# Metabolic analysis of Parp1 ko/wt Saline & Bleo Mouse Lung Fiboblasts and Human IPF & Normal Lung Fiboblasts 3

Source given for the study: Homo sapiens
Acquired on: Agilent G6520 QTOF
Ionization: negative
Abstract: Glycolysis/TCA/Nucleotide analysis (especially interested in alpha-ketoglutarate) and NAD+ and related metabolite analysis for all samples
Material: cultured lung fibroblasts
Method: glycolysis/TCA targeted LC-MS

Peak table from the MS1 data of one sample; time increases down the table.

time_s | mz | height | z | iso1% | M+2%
1604 | 310.897 | 9.8e2 | - | - | -
1604 | 195.809 | 6.7e2 | - | - | -
1604 | 143.106 | 6.5e2 | - | - | -
1605 | 171.101 | 5.4e2 | - | - | -
1605 | 152.936 | 5.4e2 | - | - | -
1605 | 160.844 | 4.7e2 | - | - | -
1607 | 176.046 | 1.0e3 | - | - | -
1607 | 174.061 | 5.4e2 | - | - | -
1608 | 276.930 | 1.0e3 | - | - | -
1608 | 121.030 | 5.6e2 | - | - | -
1608 | 198.953 | 5.0e2 | - | - | -
1610 | 208.071 | 1.2e3 | - | - | -
1610 | 219.845 | 9.7e2 | - | - | -
1610 | 285.045 | 5.9e2 | - | - | -
1610 | 191.017 | 5.7e2 | - | - | -
1613 | 332.916 | 1.1e3 | - | - | -
1613 | 488.283 | 6.3e2 | - | - | -
1613 | 177.043 | 6.2e2 | - | - | -
1613 | 416.273 | 5.2e2 | - | - | -
1614 | 517.038 | 5.5e2 | - | - | -
1615 | 234.922 | 1.3e3 | - | - | -
1615 | 755.988 | 1.0e3 | - | - | -
1615 | 121.031 | 7.3e2 | - | - | -
1615 | 329.919 | 5.1e2 | - | - | -
1616 | 174.058 | 7.3e2 | - | - | -
1616 | 260.916 | 6.8e2 | - | - | -
1616 | 272.878 | 6.0e2 | - | - | -
1616 | 253.017 | 5.4e2 | - | - | -
1616 | 1010.021 | 4.8e2 | - | - | -
1617 | 297.822 | 7.0e2 | - | - | -
1618 | 503.276 | 5.6e2 | - | - | -
1618 | 663.347 | 5.5e2 | - | - | -
1618 | 396.860 | 5.4e2 | - | - | -
1619 | 259.816 | 7.0e2 | - | - | -
1619 | 311.905 | 6.5e2 | - | - | -
1619 | 337.897 | 6.1e2 | - | - | -
1619 | 488.277 | 5.7e2 | - | - | -
1619 | 137.935 | 5.1e2 | - | - | -
1620 | 256.235 | 1.2e3 | - | - | -
1620 | 219.844 | 9.9e2 | - | - | -
1620 | 116.964 | 5.8e2 | - | - | -
1620 | 171.101 | 5.8e2 | - | - | -
1621 | 343.071 | 1.3e3 | - | - | -
1621 | 257.818 | 1.2e3 | - | - | -
1621 | 186.974 | 8.5e2 | - | - | -
1621 | 513.295 | 6.9e2 | - | - | -
1621 | 138.933 | 4.8e2 | - | - | -
1622 | 193.054 | 1.0e3 | - | - | -
1622 | 197.806 | 8.2e2 | - | - | -
1622 | 364.892 | 7.5e2 | - | - | -
1622 | 211.930 | 6.8e2 | - | - | -
1622 | 195.031 | 6.2e2 | - | - | -
1623 | 329.922 | 5.8e2 | - | - | -
1623 | 449.288 | 5.5e2 | - | - | -
1623 | 447.269 | 5.1e2 | - | - | -
1624 | 433.295 | 1.2e3 | - | - | -
1625 | 173.078 | 6.7e2 | - | - | -
1625 | 129.090 | 6.1e2 | - | - | -
1625 | 152.936 | 5.0e2 | - | - | -
1626 | 461.275 | 5.8e2 | - | - | -
1627 | 233.924 | 1.2e3 | - | - | -
1627 | 195.812 | 7.2e2 | - | - | -
1629 | 255.821 | 1.1e3 | - | - | -
1629 | 503.270 | 8.1e2 | - | - | -
1629 | 276.929 | 6.7e2 | - | - | -
1630 | 236.178 | 6.2e2 | - | - | -
1630 | 472.246 | 5.6e2 | - | - | -
1631 | 433.291 | 9.9e2 | - | - | -
1631 | 984.003 | 8.9e2 | - | - | -
1631 | 416.269 | 5.4e2 | - | - | -
1632 | 219.846 | 7.9e2 | - | - | -
1632 | 263.051 | 6.6e2 | - | - | -
1632 | 309.170 | 5.9e2 | - | - | -
1632 | 444.972 | 5.7e2 | - | - | -
1633 | 501.264 | 7.5e2 | - | - | -
1633 | 488.284 | 7.1e2 | - | - | -
1633 | 221.842 | 6.2e2 | - | - | -
1633 | 276.933 | 4.7e2 | - | - | -
1634 | 827.991 | 8.3e2 | - | - | -
1634 | 253.216 | 8.2e2 | - | - | -
1634 | 661.369 | 7.7e2 | - | - | -
1634 | 279.231 | 5.2e2 | - | - | -
1636 | 155.947 | 1.2e3 | - | - | -
1636 | 433.297 | 1.2e3 | - | - | -
1636 | 470.255 | 9.2e2 | - | - | -
1636 | 314.906 | 6.8e2 | - | - | -
1636 | 663.342 | 6.0e2 | 1 | 59 | -
1636 | 515.285 | 5.6e2 | - | - | -
1637 | 325.183 | 1.3e3 | - | - | -
1637 | 299.004 | 6.3e2 | - | - | -
1637 | 1034.994 | 5.2e2 | - | - | -
1638 | 635.353 | 8.1e2 | 1 | 45 | -
1638 | 366.886 | 6.2e2 | - | - | -
1638 | 267.233 | 6.0e2 | - | - | -
1638 | 390.252 | 5.6e2 | - | - | -
1638 | 253.015 | 5.0e2 | - | - | -
1638 | 157.084 | 4.8e2 | - | - | -
1638 | 273.152 | 4.8e2 | - | - | -
1639 | 351.220 | 1.2e3 | - | - | -
1639 | 983.988 | 1.2e3 | - | - | -
1639 | 309.176 | 5.5e2 | - | - | -
1640 | 227.201 | 1.0e3 | - | - | -
1640 | 444.240 | 7.1e2 | - | - | -
1640 | 607.379 | 6.9e2 | - | - | -
1640 | 517.279 | 5.5e2 | - | - | -
1640 | 501.269 | 5.3e2 | - | - | -
1640 | 259.917 | 5.0e2 | - | - | -
1640 | 882.020 | 4.9e2 | - | - | -
1640 | 447.273 | 4.7e2 | - | - | -
1641 | 193.054 | 9.9e2 | - | - | -
1641 | 116.968 | 6.5e2 | - | - | -
1641 | 195.031 | 6.4e2 | - | - | -
1641 | 463.280 | 5.9e2 | - | - | -
1641 | 581.359 | 4.9e2 | - | - | -
1642 | 807.996 | 9.9e2 | - | - | -
1642 | 489.279 | 9.3e2 | - | - | -
1642 | 249.157 | 6.5e2 | - | - | -
1643 | 287.910 | 9.5e2 | - | - | -
1643 | 263.054 | 6.3e2 | - | - | -
1643 | 214.914 | 5.0e2 | - | - | -
1644 | 433.290 | 9.7e2 | - | - | -
1644 | 607.382 | 5.1e2 | - | - | -
1644 | 423.089 | 4.8e2 | - | - | -
1644 | 271.087 | 4.8e2 | - | - | -
1645 | 208.073 | 8.3e2 | - | - | -
1645 | 501.264 | 7.7e2 | - | - | -
1645 | 171.103 | 7.6e2 | - | - | -
1645 | 259.919 | 7.2e2 | - | - | -
1645 | 958.238 | 6.3e2 | - | - | -
1645 | 150.934 | 5.2e2 | - | - | -
1645 | 488.281 | 4.7e2 | - | - | -
1646 | 284.262 | 1.1e3 | - | - | -
1646 | 156.943 | 8.9e2 | - | - | -
1646 | 274.051 | 6.2e2 | - | - | -
1646 | 269.245 | 5.7e2 | - | - | -
1646 | 515.293 | 5.6e2 | - | - | -
1647 | 236.174 | 7.1e2 | - | - | -
1647 | 112.984 | 5.3e2 | - | - | -
1648 | 257.241 | 7.3e2 | - | - | -
1648 | 311.911 | 6.8e2 | - | - | -
1649 | 219.845 | 7.8e2 | - | - | -
1649 | 305.020 | 4.7e2 | - | - | -
1650 | 339.031 | 7.3e2 | - | - | -
1650 | 1008.004 | 7.2e2 | - | - | -
1651 | 325.019 | 8.0e2 | - | - | -
1651 | 192.069 | 6.4e2 | - | - | -
1652 | 807.990 | 8.5e2 | - | - | -
1652 | 1177.235 | 6.4e2 | - | - | -
1652 | 1080.007 | 5.8e2 | - | - | -
1653 | 121.029 | 1.1e3 | - | - | -
1653 | 663.352 | 5.6e2 | - | - | -
1654 | 364.888 | 1.0e3 | - | - | -
1654 | 257.818 | 8.4e2 | - | - | -
1655 | 265.145 | 1.0e3 | - | - | -
1655 | 176.982 | 5.9e2 | - | - | -
1656 | 310.901 | 9.2e2 | - | - | -
1656 | 171.098 | 7.4e2 | - | - | -
1656 | 249.158 | 6.1e2 | - | - | -
1657 | 983.995 | 1.0e3 | - | - | -
1657 | 130.086 | 6.9e2 | - | - | -
1657 | 212.929 | 6.5e2 | - | - | -
1657 | 1032.012 | 5.0e2 | - | - | -
1658 | 177.035 | 8.5e2 | - | - | -
1658 | 211.929 | 8.1e2 | - | - | -
1658 | 635.353 | 6.7e2 | - | - | -
1658 | 327.013 | 5.0e2 | - | - | -
1659 | 281.250 | 8.9e2 | - | - | -
1659 | 260.915 | 4.8e2 | - | - | -
1660 | 501.265 | 5.1e2 | - | - | -
1661 | 152.934 | 6.4e2 | - | - | -
1661 | 339.028 | 5.9e2 | - | - | -
1661 | 978.967 | 4.9e2 | - | - | -
1662 | 248.045 | 9.0e2 | - | - | -
1662 | 271.154 | 8.5e2 | - | - | -
1662 | 209.067 | 7.5e2 | - | - | -
1662 | 211.064 | 5.1e2 | - | - | -
1663 | 195.031 | 5.9e2 | - | - | -
1663 | 366.887 | 5.4e2 | - | - | -
1664 | 984.007 | 1.1e3 | - | - | -
1664 | 728.998 | 6.2e2 | - | - | -
1664 | 313.908 | 6.1e2 | - | - | -
1664 | 958.343 | 4.7e2 | - | - | -
1665 | 227.203 | 1.1e3 | - | - | -
1665 | 314.906 | 9.2e2 | - | - | -
1665 | 271.157 | 8.9e2 | - | - | -
1665 | 289.908 | 5.4e2 | - | - | -
1666 | 250.979 | 5.6e2 | - | - | -
1667 | 489.276 | 6.8e2 | - | - | -
1668 | 119.135 | 1.1e3 | - | - | -
1668 | 284.267 | 1.0e3 | - | - | -
1668 | 255.821 | 8.1e2 | - | - | -
1669 | 257.924 | 9.2e2 | - | - | -
1669 | 281.245 | 8.4e2 | - | - | -
1669 | 116.968 | 7.7e2 | - | - | -
1669 | 156.942 | 6.7e2 | - | - | -
1670 | 311.905 | 5.5e2 | - | - | -
1670 | 331.915 | 5.1e2 | - | - | -
1671 | 171.137 | 9.2e2 | - | - | -
1671 | 693.968 | 5.6e2 | - | - | -
1671 | 305.016 | 5.3e2 | - | - | -
1672 | 487.281 | 1.2e3 | - | - | -
1672 | 366.883 | 8.0e2 | - | - | -
1672 | 195.906 | 5.2e2 | - | - | -
1673 | 177.039 | 6.5e2 | - | - | -
1673 | 299.005 | 5.5e2 | - | - | -
1675 | 192.071 | 7.1e2 | - | - | -
1675 | 150.934 | 6.3e2 | - | - | -
1675 | 211.930 | 6.1e2 | - | - | -
1676 | 325.017 | 8.1e2 | - | - | -
1676 | 263.053 | 8.0e2 | - | - | -
1677 | 311.911 | 4.9e2 | - | - | -
1677 | 313.904 | 4.7e2 | - | - | -
1678 | 423.095 | 4.7e2 | - | - | -
1679 | 199.171 | 6.5e2 | - | - | -
1679 | 1008.009 | 5.7e2 | - | - | -
1679 | 444.237 | 5.4e2 | - | - | -
1679 | 116.930 | 5.4e2 | - | - | -
1679 | 310.898 | 5.0e2 | - | - | -
1680 | 116.071 | 4.7e2 | - | - | -
1681 | 196.903 | 8.2e2 | - | - | -
1681 | 268.154 | 5.5e2 | - | - | -
1681 | 279.233 | 4.7e2 | - | - | -
1682 | 1177.236 | 4.7e2 | - | - | -
1683 | 272.883 | 8.0e2 | - | - | -
1683 | 176.984 | 5.3e2 | - | - | -
1685 | 116.969 | 8.2e2 | - | - | -
1685 | 209.064 | 6.1e2 | - | - | -
1685 | 309.175 | 5.7e2 | - | - | -
1685 | 176.894 | 5.5e2 | - | - | -
1685 | 187.095 | 4.9e2 | - | - | -
1686 | 984.002 | 1.2e3 | - | - | -
1686 | 271.087 | 5.6e2 | - | - | -
1686 | 339.029 | 5.5e2 | - | - | -
1686 | 351.216 | 4.8e2 | - | - | -
1686 | 335.902 | 4.7e2 | - | - | -
1688 | 503.268 | 5.8e2 | - | - | -
1688 | 236.173 | 5.3e2 | - | - | -
1688 | 489.276 | 5.2e2 | - | - | -
1689 | 310.901 | 7.8e2 | - | - | -
1689 | 470.250 | 6.1e2 | - | - | -
1689 | 211.930 | 5.2e2 | - | - | -
1689 | 116.927 | 4.8e2 | - | - | -
1690 | 312.171 | 6.3e2 | - | - | -
1690 | 263.055 | 6.2e2 | - | - | -
1690 | 152.937 | 6.1e2 | - | - | -
1690 | 268.158 | 5.7e2 | - | - | -
1691 | 208.072 | 1.2e3 | - | - | -
1691 | 155.947 | 7.9e2 | - | - | -
1691 | 1008.006 | 7.5e2 | - | - | -
1691 | 796.023 | 5.7e2 | - | - | -
1692 | 195.905 | 6.7e2 | - | - | -
1692 | 269.244 | 5.5e2 | - | - | -
1693 | 116.966 | 7.5e2 | - | - | -
1693 | 214.915 | 6.5e2 | - | - | -
1693 | 332.912 | 6.1e2 | - | - | -
1694 | 121.031 | 1.2e3 | - | - | -
1695 | 311.911 | 5.8e2 | - | - | -
1696 | 433.297 | 4.7e2 | - | - | -
1697 | 259.920 | 6.6e2 | - | - | -
1697 | 192.068 | 5.7e2 | - | - | -
1697 | 186.974 | 5.1e2 | - | - | -
1698 | 253.019 | 4.7e2 | - | - | -
1700 | 255.823 | 5.8e2 | - | - | -
1700 | 250.980 | 5.8e2 | - | - | -
1701 | 214.914 | 6.0e2 | - | - | -
1702 | 299.003 | 7.0e2 | - | - | -
1702 | 1010.018 | 5.0e2 | - | - | -
1703 | 265.147 | 1.0e3 | - | - | -
1703 | 417.073 | 7.1e2 | - | - | -
1704 | 807.988 | 1.2e3 | - | - | -
1704 | 199.169 | 7.5e2 | - | - | -
1704 | 271.082 | 6.6e2 | - | - | -
1707 | 272.881 | 1.0e3 | - | - | -
1707 | 257.925 | 6.9e2 | - | - | -
1707 | 313.908 | 5.3e2 | - | - | -
1707 | 294.178 | 4.9e2 | - | - | -
1707 | 219.845 | 4.7e2 | - | - | -
1708 | 212.927 | 5.8e2 | - | - | -
1708 | 152.933 | 5.0e2 | - | - | -
1708 | 276.933 | 5.0e2 | - | - | -
1709 | 130.086 | 6.7e2 | - | - | -
1710 | 312.903 | 1.3e3 | - | - | -
1710 | 271.157 | 9.0e2 | - | - | -
1710 | 262.059 | 6.8e2 | - | - | -
1710 | 199.166 | 6.4e2 | - | - | -
1712 | 233.920 | 1.0e3 | - | - | -
1712 | 255.818 | 6.8e2 | - | - | -
1713 | 330.914 | 9.6e2 | - | - | -
1713 | 276.928 | 5.9e2 | - | - | -
1713 | 249.158 | 5.4e2 | - | - | -
1714 | 195.030 | 6.6e2 | - | - | -
1715 | 325.181 | 9.5e2 | - | - | -
1715 | 271.154 | 7.4e2 | - | - | -
1715 | 176.896 | 6.0e2 | - | - | -
1716 | 174.986 | 7.6e2 | - | - | -
1716 | 269.246 | 7.6e2 | - | - | -
1716 | 311.908 | 5.7e2 | - | - | -
1717 | 193.052 | 1.2e3 | - | - | -
1717 | 249.973 | 5.8e2 | - | - | -
1718 | 417.076 | 7.7e2 | - | - | -
1718 | 255.822 | 7.4e2 | - | - | -
1718 | 310.906 | 6.1e2 | - | - | -
1718 | 366.887 | 5.6e2 | - | - | -
1719 | 234.924 | 1.0e3 | - | - | -
1719 | 332.914 | 7.4e2 | - | - | -
1719 | 211.931 | 5.6e2 | - | - | -
1721 | 177.038 | 7.4e2 | - | - | -
1721 | 1008.015 | 6.0e2 | - | - | -
1723 | 209.069 | 7.2e2 | - | - | -
1723 | 299.002 | 6.4e2 | - | - | -
1724 | 272.882 | 1.2e3 | - | - | -
1725 | 116.929 | 4.8e2 | - | - | -
1726 | 351.218 | 7.0e2 | - | - | -
1726 | 364.891 | 6.3e2 | - | - | -
1726 | 337.895 | 4.8e2 | - | - | -
1728 | 223.020 | 6.0e2 | - | - | -
1729 | 253.214 | 8.1e2 | - | - | -
1729 | 305.021 | 5.2e2 | - | - | -
1730 | 271.083 | 6.2e2 | - | - | -
1730 | 130.085 | 5.9e2 | - | - | -
1730 | 211.928 | 5.4e2 | - | - | -
1730 | 423.093 | 5.0e2 | - | - | -
1731 | 284.265 | 1.1e3 | - | - | -
1731 | 1080.016 | 5.3e2 | - | - | -
1732 | 186.972 | 5.4e2 | - | - | -
1732 | 1046.008 | 5.3e2 | - | - | -
1733 | 265.148 | 8.7e2 | - | - | -
1733 | 257.235 | 5.2e2 | - | - | -
1734 | 209.932 | 1.1e3 | - | - | -
1734 | 339.032 | 6.2e2 | - | - | -
1734 | 269.241 | 5.9e2 | - | - | -
1735 | 279.231 | 5.0e2 | - | - | -
1736 | 263.052 | 8.2e2 | - | - | -
1736 | 116.071 | 5.6e2 | - | - | -
1737 | 271.152 | 7.0e2 | - | - | -
1737 | 999.017 | 5.1e2 | - | - | -
1738 | 336.895 | 1.1e3 | - | - | -
1738 | 806.228 | 8.2e2 | - | - | -
1738 | 1008.001 | 7.8e2 | - | - | -
1738 | 152.932 | 6.3e2 | - | - | -
1738 | 989.013 | 5.7e2 | - | - | -
1739 | 1005.969 | 1.1e3 | - | - | -
1739 | 155.945 | 8.2e2 | - | - | -
1740 | 1034.990 | 7.5e2 | - | - | -
1740 | 250.038 | 5.8e2 | - | - | -
1740 | 233.157 | 4.8e2 | - | - | -
1740 | 310.904 | 4.8e2 | - | - | -
1741 | 253.217 | 1.0e3 | - | - | -
1741 | 138.018 | 7.1e2 | - | - | -
1741 | 311.906 | 5.7e2 | - | - | -
1741 | 276.934 | 4.9e2 | - | - | -
1742 | 171.100 | 9.7e2 | - | - | -
1742 | 417.072 | 6.7e2 | - | - | -
1742 | 212.926 | 5.7e2 | - | - | -
1742 | 313.905 | 5.0e2 | - | - | -
1743 | 177.042 | 7.4e2 | - | - | -
1743 | 287.912 | 7.1e2 | - | - | -
1745 | 325.020 | 6.5e2 | - | - | -
1745 | 709.941 | 5.5e2 | - | - | -
1745 | 968.996 | 4.7e2 | - | - | -
1746 | 130.088 | 5.1e2 | - | - | -
1747 | 209.936 | 9.9e2 | - | - | -
1747 | 195.909 | 5.1e2 | - | - | -
1747 | 994.025 | 5.1e2 | - | - | -
1747 | 286.104 | 4.7e2 | - | - | -
1749 | 253.216 | 9.9e2 | - | - | -
1749 | 325.014 | 9.8e2 | - | - | -
1749 | 208.074 | 9.6e2 | - | - | -
1749 | 292.893 | 5.9e2 | - | - | -
1749 | 271.087 | 5.2e2 | - | - | -
1750 | 281.247 | 1.1e3 | - | - | -
1750 | 199.171 | 8.7e2 | - | - | -
1750 | 274.049 | 7.4e2 | - | - | -
1750 | 271.156 | 5.7e2 | - | - | -
1751 | 209.070 | 6.6e2 | - | - | -
1751 | 253.019 | 4.7e2 | - | - | -
1752 | 272.880 | 1.0e3 | - | - | -
1752 | 253.219 | 7.7e2 | - | - | -
1752 | 299.004 | 6.1e2 | - | - | -
1753 | 305.020 | 7.5e2 | - | - | -
1753 | 806.232 | 7.4e2 | - | - | -
1753 | 150.932 | 6.3e2 | - | - | -
1753 | 350.863 | 5.0e2 | - | - | -
1754 | 177.037 | 7.7e2 | - | - | -
1754 | 209.065 | 7.3e2 | - | - | -
1755 | 257.927 | 5.8e2 | - | - | -
1755 | 312.170 | 5.5e2 | - | - | -
1755 | 196.903 | 5.5e2 | - | - | -
1756 | 336.894 | 1.2e3 | - | - | -
1756 | 298.998 | 5.6e2 | - | - | -
1756 | 152.933 | 5.3e2 | - | - | -
1757 | 116.927 | 7.0e2 | - | - | -
1757 | 608.103 | 6.3e2 | - | - | -
1758 | 130.087 | 6.9e2 | - | - | -
1758 | 269.240 | 5.7e2 | - | - | -
1758 | 271.082 | 4.9e2 | - | - | -
1759 | 129.091 | 9.9e2 | - | - | -
1759 | 263.049 | 8.8e2 | - | - | -
1759 | 209.069 | 7.0e2 | - | - | -
1759 | 339.027 | 5.9e2 | - | - | -
